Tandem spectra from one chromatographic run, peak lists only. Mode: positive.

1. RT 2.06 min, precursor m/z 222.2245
strong (>30%): 55.0134 72.0362 81.0232 91.0075
medium (5-30%): 56.0185 57.0153 58.0211 67.0121 68.0138 69.0265 76.9945 79.0085 82.0292 83.0147 93.0204 95.0389 107.0360 121.0493 123.0681 149.0783
weak (<5%): 70.0187 94.0251

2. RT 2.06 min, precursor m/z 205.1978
strong (>30%): 55.0145 67.0099 76.9939 81.0251 91.0068 93.0223
medium (5-30%): 64.9956 69.0248 77.9945 79.0089 82.0268 92.0142 95.0379 105.0211 107.0353 119.0347 149.9990 178.0261
weak (<5%): 56.0194 65.0871 70.0272 109.0475

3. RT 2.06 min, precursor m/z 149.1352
strong (>30%): 50.9833 64.9960 76.9939 79.0091 91.0070
medium (5-30%): 52.9987 55.0127 56.0175 67.0139 77.9972 81.0223 93.0195 103.0061 105.0186
weak (<5%): 54.0025 82.0271 92.0076

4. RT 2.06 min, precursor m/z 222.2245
strong (>30%): 55.0142 67.0116 72.0386 79.0095 81.0245 83.0129 93.0212 95.0376 107.0353
medium (5-30%): 57.0179 57.0307 64.9959 69.0267 76.9937 80.0145 91.0072 92.0127 94.0247 105.0189 106.0247 123.0641 135.0630

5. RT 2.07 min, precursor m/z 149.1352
strong (>30%): 50.9832 76.9932 79.0087 91.0069
medium (5-30%): 52.9994 55.0122 64.9959 67.0112 69.0259 78.0004 80.0117 93.0258 96.0389 104.0116
weak (<5%): 75.9492 77.0317

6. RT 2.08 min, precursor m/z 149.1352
strong (>30%): 55.0128 76.9925 91.0068
medium (5-30%): 50.9843 53.0005 62.9809 64.9984 67.0126 76.9290 78.0013 79.0083 81.0236 92.0172 93.0196 94.0237 95.0136
weak (<5%): 80.0076 105.0206

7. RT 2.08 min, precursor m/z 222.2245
strong (>30%): 55.0144 67.0099 72.0366 79.0082 81.0236 93.0234
medium (5-30%): 50.9836 56.0171 64.9932 69.0242 76.9931 83.0399 84.0149 91.0093 94.0250 95.0389 96.0204 105.0182 107.0359 121.0509 123.0684 185.9701

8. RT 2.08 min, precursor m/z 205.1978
strong (>30%): 55.0132 64.9940 67.0100 76.9952 79.0092 81.0238 91.0062 93.0231
medium (5-30%): 56.0147 57.0305 69.0269 82.0272 92.0115 94.0255 105.0209 106.0246 108.0352 117.0179 121.0467 149.0707
weak (<5%): 52.9993 95.0412

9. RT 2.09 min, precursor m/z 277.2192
strong (>30%): 55.0134 79.0086 95.0377 105.0216 119.0349
medium (5-30%): 56.0154 57.0278 67.0104 69.0265 76.9943 81.0238 91.0078 93.0227 106.0217 107.0370 109.0117 109.0550 117.0182 123.0656 139.0229 147.0624 161.0792

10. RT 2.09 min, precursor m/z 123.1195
strong (>30%): 50.9844 52.9987 76.9937 79.0084 81.0252
medium (5-30%): 67.0124 70.0294 77.9943 91.0080 93.0185 109.0220
weak (<5%): 51.9844 53.9995 55.0158

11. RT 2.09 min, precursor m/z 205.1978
strong (>30%): 55.0139 67.0105 76.9931 79.0081 81.0234 91.0075 93.0219
medium (5-30%): 52.9977 56.0164 58.0305 59.0355 64.9948 69.0257 82.0244 94.0319 95.0360 105.0220 107.0237 107.0378
weak (<5%): 50.9813 57.0288 117.0202

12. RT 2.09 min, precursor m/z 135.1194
strong (>30%): 50.9837 64.9957 76.9934 79.0086
medium (5-30%): 55.0126 56.0167 78.0015 91.0067 92.0097 103.0063 105.0168
weak (<5%): 52.9962 67.0116 68.0130 73.9669

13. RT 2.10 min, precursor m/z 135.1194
strong (>30%): 50.9826 76.9925 91.0069
medium (5-30%): 51.9895 52.9992 55.0139 64.9931 67.0092 77.9992 79.0099 80.0155 92.0101 93.0227 103.0063 105.0217

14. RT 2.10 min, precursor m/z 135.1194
strong (>30%): 51.0018 77.0068 79.0213 91.0148
medium (5-30%): 52.0092 53.0177 55.0331 62.9986 65.0107 78.0114 93.0236 105.0276
weak (<5%): 66.0189 67.0250 73.9835

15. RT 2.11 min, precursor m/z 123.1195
strong (>30%): 50.9819 52.9978 67.0089 76.9932 79.0081
medium (5-30%): 54.0001 55.0123 64.9965 77.9971 91.0084

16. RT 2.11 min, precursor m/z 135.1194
strong (>30%): 50.9834 64.9951 76.9926 91.0055
medium (5-30%): 51.9892 52.9982 55.0142 77.9983 79.0089 93.0186 105.0185 106.0255
weak (<5%): 67.0080 80.0098 91.8658 92.0143

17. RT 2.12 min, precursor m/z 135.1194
strong (>30%): 76.9937 91.0061
medium (5-30%): 49.9751 50.9830 51.9933 52.9984 64.9954 77.9975 79.0077 92.0065 105.0190
weak (<5%): 55.0131 80.0115 104.0070

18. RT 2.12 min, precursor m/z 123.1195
strong (>30%): 55.0142 76.9939 79.0090
medium (5-30%): 50.9830 52.9985 61.0182 64.9943 66.0027 67.0099 77.9952 80.0132 81.0224 91.0055 93.0195
weak (<5%): 51.9871 105.0261

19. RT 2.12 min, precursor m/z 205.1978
strong (>30%): 55.0136 76.9937 79.0091 81.0241 91.0073 93.0225
medium (5-30%): 52.9987 54.0038 57.0260 64.9964 67.0110 69.0266 82.0265 92.0127 95.0380 105.0197 107.0361
weak (<5%): 58.0309 77.9980 80.0130 94.0252 119.0397

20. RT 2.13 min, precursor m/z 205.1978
strong (>30%): 55.0133 67.0096 76.9932 79.0087 81.0236 91.0061 93.0222
medium (5-30%): 52.9988 57.0270 64.9962 68.0151 69.0253 77.9997 80.0133 92.0118 95.0354 105.0196 106.0270 107.0350 119.0331 123.0642 133.0457

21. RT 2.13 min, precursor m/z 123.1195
strong (>30%): 55.0138 76.9931 79.0084
medium (5-30%): 50.9847 52.9981 54.0046 64.9970 66.0037 67.0099 78.0011 81.0220 91.0060
weak (<5%): 80.0094

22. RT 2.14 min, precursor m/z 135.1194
strong (>30%): 50.9829 76.9947 91.0065
medium (5-30%): 51.9881 55.0130 64.9961 67.0119 77.9974 79.0100 103.0046 105.0176
weak (<5%): 52.9990 65.9972

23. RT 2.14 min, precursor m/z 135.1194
strong (>30%): 50.9831 76.9947
medium (5-30%): 49.9771 52.9990 54.0035 55.0124 64.9959 77.9979 79.0101 91.0077
weak (<5%): 51.9851 51.9919 88.9930 93.0213 103.0057 105.0199

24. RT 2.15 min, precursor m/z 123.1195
strong (>30%): 50.9854 52.9975 64.9960 76.9932 79.0094
medium (5-30%): 54.0014 55.0141 65.9988 67.0090 78.0004 81.0253 91.0092 93.0217 95.0415

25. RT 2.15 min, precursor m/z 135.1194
strong (>30%): 50.9841 64.9961 76.9930 91.0079
medium (5-30%): 52.9982 55.0131 65.9994 67.0079 69.9431 77.9976 103.0052
weak (<5%): 51.9850 79.0091

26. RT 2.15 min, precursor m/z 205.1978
strong (>30%): 55.0134 67.0103 69.0257 76.9936 79.0084 81.0240 91.0068 93.0204
medium (5-30%): 52.9988 64.9968 68.0129 82.0273 83.0411 92.0144 95.0375 105.0245 107.0356 108.0407 119.0323 123.0632
weak (<5%): 80.0103 103.0058

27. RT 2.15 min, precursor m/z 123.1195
strong (>30%): 50.9827 55.0132 76.9923 79.0089
medium (5-30%): 51.9846 52.9982 64.9956 66.0028 67.0098 80.0130 91.0061
weak (<5%): 81.0244

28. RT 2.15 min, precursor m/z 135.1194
strong (>30%): 50.9841 76.9941 79.0085 91.0060
medium (5-30%): 52.9985 55.0142 64.9952 77.9972 92.0084 105.0193 117.0097
weak (<5%): 51.9923 65.9892 68.0139

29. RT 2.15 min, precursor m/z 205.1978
strong (>30%): 53.0000 55.0142 76.9932 79.0079 81.0239 91.0080 93.0223 95.0364 107.0360
medium (5-30%): 56.0162 57.0274 64.9951 69.0261 82.0243 92.0176 94.0257 105.0185 108.0386 119.0346 121.0507 123.0702 134.0108

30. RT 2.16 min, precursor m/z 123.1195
strong (>30%): 55.0137 67.0095 76.9943 79.0086
medium (5-30%): 50.9848 53.0001 64.9963 66.0028 77.9973 81.0231 91.0053 92.0121 93.0231

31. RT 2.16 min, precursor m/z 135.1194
strong (>30%): 50.9833 76.9942
medium (5-30%): 53.9992 55.0127 64.9952 78.0009 79.0090 91.0086 103.0000 105.0186 109.0439
weak (<5%): 52.9990 80.0194 104.0123

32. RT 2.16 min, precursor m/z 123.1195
strong (>30%): 52.9975 55.0150 64.9980 76.9932 79.0076 91.0065
medium (5-30%): 50.9852 55.0300 77.9999 81.0224 92.0109 93.0235 94.0285
weak (<5%): 95.0911

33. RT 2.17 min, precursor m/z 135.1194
strong (>30%): 64.9963 76.9945
medium (5-30%): 50.9844 51.9898 52.9976 55.0148 67.0126 77.9969 79.0086 91.0068 93.0082 93.0248 103.0027
weak (<5%): 105.0297

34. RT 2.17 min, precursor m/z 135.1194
strong (>30%): 76.9930 91.0063
medium (5-30%): 50.9826 52.9992 55.0148 66.0006 67.0129 77.9854 78.0007 79.0082 105.0219
weak (<5%): 56.0172 64.9955 65.9890

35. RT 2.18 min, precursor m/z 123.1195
strong (>30%): 50.9829 76.9934
medium (5-30%): 55.0158 64.9957 67.0123 79.0089 91.0061
weak (<5%): 105.0203

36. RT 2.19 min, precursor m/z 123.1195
strong (>30%): 50.9856 52.9979 76.9950 77.9979 79.0097 91.0069
medium (5-30%): 92.0176 109.0156
weak (<5%): 76.8744

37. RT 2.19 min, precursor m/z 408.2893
strong (>30%): 56.0094 84.0357 102.0066 159.0244
medium (5-30%): 67.0118 69.0260 72.0375 81.0242 83.9981 93.0244 95.0391 97.0546 107.0360 109.0525 113.0218 121.0510 123.0667 135.0656 149.0810 160.0254
weak (<5%): 79.0099 114.0043

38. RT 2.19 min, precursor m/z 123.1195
strong (>30%): 55.0160 76.9942
medium (5-30%): 49.9791 50.9820 52.9979 64.9980 65.9972 67.0101 69.0067 79.0091 81.0234 91.0053
weak (<5%): 77.9970

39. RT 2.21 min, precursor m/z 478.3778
strong (>30%): 70.0226 170.0651
medium (5-30%): 60.0146 72.0371 81.0232 95.0387 112.0367 142.0339 158.0389 171.0672 186.0672 212.0493 212.0856 240.0793 345.2387
weak (<5%): 87.0321 96.0334 102.0062 109.0493 143.0643 144.0490 149.0801

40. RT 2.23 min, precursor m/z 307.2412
strong (>30%): 55.0136 57.0035 67.0103 69.0263 79.0090 81.0235 93.0233 95.0370 102.9996 107.0363 109.0523 135.0648
medium (5-30%): 72.0355 75.9920 76.9937 91.0077 105.0200 110.0531 121.0490 123.0652 149.0806 150.0792

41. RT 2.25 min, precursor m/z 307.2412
strong (>30%): 57.0038 67.0120 79.0086 81.0253 93.0229 95.0375 107.0373 109.0509
medium (5-30%): 60.0026 69.0254 91.0059 96.0399 98.0454 103.0028 105.0191 121.0485 131.0325 133.0526 135.0620 150.0809 166.0803 190.1038

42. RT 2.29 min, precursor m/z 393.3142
strong (>30%): 61.9815 69.0265 71.0054 72.0374 81.0239 82.0304 100.0277 102.0065 107.0366 109.0513 119.0346 125.0452 145.0483 146.0267 159.0637
medium (5-30%): 84.0357 93.0266 95.0370 124.0603 142.0700 171.0602 215.1220

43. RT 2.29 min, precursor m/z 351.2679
strong (>30%): 56.0086 72.0366 93.0201 102.0054
medium (5-30%): 55.0117 57.0098 73.0395 75.9919 76.9976 81.0238 91.0095 95.0363 96.0377 103.0050 107.0367 109.0517 121.0527 123.0653 135.0647 147.0230 149.0795 150.0821

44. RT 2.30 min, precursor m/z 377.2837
strong (>30%): 71.0052 72.0372 81.0258 82.0186 84.0352 93.0226 112.0240 149.0780 167.1013 315.2283
medium (5-30%): 56.0096 57.0297 71.0405 83.0287 95.0394 109.0524 111.0435 121.0477 128.0404 135.0662 145.0476 157.0480

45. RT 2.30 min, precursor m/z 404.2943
strong (>30%): 155.0286 183.0228
medium (5-30%): 72.0373 95.0376 109.0268 109.0518 149.0793 156.0316 184.0275
weak (<5%): 81.0243 83.0171 93.0237 96.0382

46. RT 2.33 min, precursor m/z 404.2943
strong (>30%): 155.0280 158.0275 183.0228
medium (5-30%): 69.0248 70.0205 72.0378 81.0240 83.0135 86.0126 95.0384 96.0315 109.0255 109.0510 112.0259 114.0410 123.0673 130.0341 135.0641 142.0332 149.0808 156.0292 184.0245

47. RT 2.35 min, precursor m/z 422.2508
strong (>30%): 70.0215 84.0360 93.0223 95.0377 107.0359 109.0540 127.0589 131.0334 145.0481 149.0615 159.0647 163.0537 177.0717 183.0642 199.0963 200.0974 285.1635 302.1932
medium (5-30%): 71.0072 143.0341 148.0658 213.1128

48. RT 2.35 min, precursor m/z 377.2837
strong (>30%): 84.0351 100.0282 112.0255 128.0197 167.1008
medium (5-30%): 70.0234 72.0376 81.0237 82.0202 83.0302 93.0225 95.0399 107.0364 109.0512 111.0425 129.0216 135.0645 138.0743 149.0803 150.0784 232.1492 315.2260

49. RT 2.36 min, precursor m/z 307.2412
strong (>30%): 57.0036 58.0235 81.0234 102.9994 107.0360 123.0649 135.0633
medium (5-30%): 55.0153 57.0265 67.0094 69.0261 75.9960 79.0083 82.0262 91.0055 93.0226 94.0261 95.0368 106.0208 109.0512 124.0676 136.0691

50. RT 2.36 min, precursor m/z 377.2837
strong (>30%): 100.0284 128.0205
medium (5-30%): 61.9827 67.0111 69.0269 70.0214 81.0233 82.0207 84.0332 93.0252 95.0388 97.0555 107.0381 109.0549 112.0266 121.0521 127.0345 135.0641 149.0797 272.1672 315.2238 331.2219

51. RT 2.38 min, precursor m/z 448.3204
strong (>30%): 128.0193 199.0529
medium (5-30%): 70.0218 72.0376 82.0183 84.0334 93.0228 95.0380 96.0328 123.0658 149.0790 153.0504 200.0585
weak (<5%): 58.0237 107.0356 122.0538 135.0637 143.0650

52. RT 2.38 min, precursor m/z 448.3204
strong (>30%): 128.0198 199.0531
medium (5-30%): 69.0250 72.0368 82.0186 84.0325 96.0334 102.0057 109.0529 123.0643 149.0790 153.0458 200.0571
weak (<5%): 56.0077 58.0255 70.0222 81.0249 116.0207 135.0657 201.0569 206.1375 345.2391

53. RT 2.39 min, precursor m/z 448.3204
strong (>30%): 199.0534
medium (5-30%): 58.0221 70.0212 72.0361 82.0196 84.0346 85.0391 93.0202 96.0318 102.0054 109.0505 116.0203 121.0537 123.0643 126.0387 128.0186 135.0658 143.0645 149.0784 153.0472 200.0550 345.2340

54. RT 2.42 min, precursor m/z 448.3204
strong (>30%): 199.0541
medium (5-30%): 84.0353 123.0687 128.0206 149.0794 153.0495 200.0566
weak (<5%): 72.0373 96.0338 97.0517 107.0387

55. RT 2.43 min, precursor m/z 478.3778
strong (>30%): 70.0227 170.0645
medium (5-30%): 60.0143 72.0371 95.0392 107.0367 112.0385 141.0489 142.0328 144.0484 149.0810 171.0707 186.0700 212.0865 213.0669 229.1128 240.0784 345.2361
weak (<5%): 98.0471 127.0368 212.0433 444.2694

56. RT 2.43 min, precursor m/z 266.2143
strong (>30%): 55.0136 67.0119 69.0275 79.0093 81.0258 91.0082 93.0246 95.0387 105.0223 107.0360 206.1006
medium (5-30%): 92.0102 93.0096 119.0359 123.0341 123.0649 133.0483 134.0492 135.0637 147.0664 149.0794 151.0609

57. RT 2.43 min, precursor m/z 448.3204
strong (>30%): 199.0540
medium (5-30%): 84.0348 128.0190 149.0804 153.0483 200.0559
weak (<5%): 69.0288 95.0408 96.0351 107.0349 109.0508 135.0667 154.0319 181.0387

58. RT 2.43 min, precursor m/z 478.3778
strong (>30%): 170.0645
medium (5-30%): 55.0149 70.0218 72.0350 96.0318 123.0643 135.0647 141.0491 142.0332 144.0473 149.0802 171.0689 186.0704 212.0472 212.0820 240.0799 345.2383
weak (<5%): 71.0235 116.0193 187.0680 205.1439 241.0799

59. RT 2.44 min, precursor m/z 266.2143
strong (>30%): 55.0130 67.0116 69.0270 81.0250 93.0246 95.0439 105.0196 107.0376 109.0504 121.0544 131.0332 147.0638
medium (5-30%): 57.0285 79.0108 84.0326 91.0104 96.0316 106.9989 141.0182 171.0640 206.1008 248.1408

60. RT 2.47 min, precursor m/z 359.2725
strong (>30%): 60.0027 100.0266 212.0903 227.1151 228.1168 243.1458 253.1250 256.1542 269.1610 270.1626 282.1715 294.1675 295.1749 296.1796 298.1613 300.1807 310.1637 323.1971 341.2120 342.2035
medium (5-30%): 226.1017 258.1316

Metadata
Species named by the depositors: Marine sponges, algae and tunicates
Study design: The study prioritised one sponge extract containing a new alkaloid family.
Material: marine sponge n-BuOH extract
Method: UPLC-QTOF MS/MS, Agilent 6545
Extract: n-BuOH partition of EtOH extract
Dataset: Marine Specimens Lab
Repository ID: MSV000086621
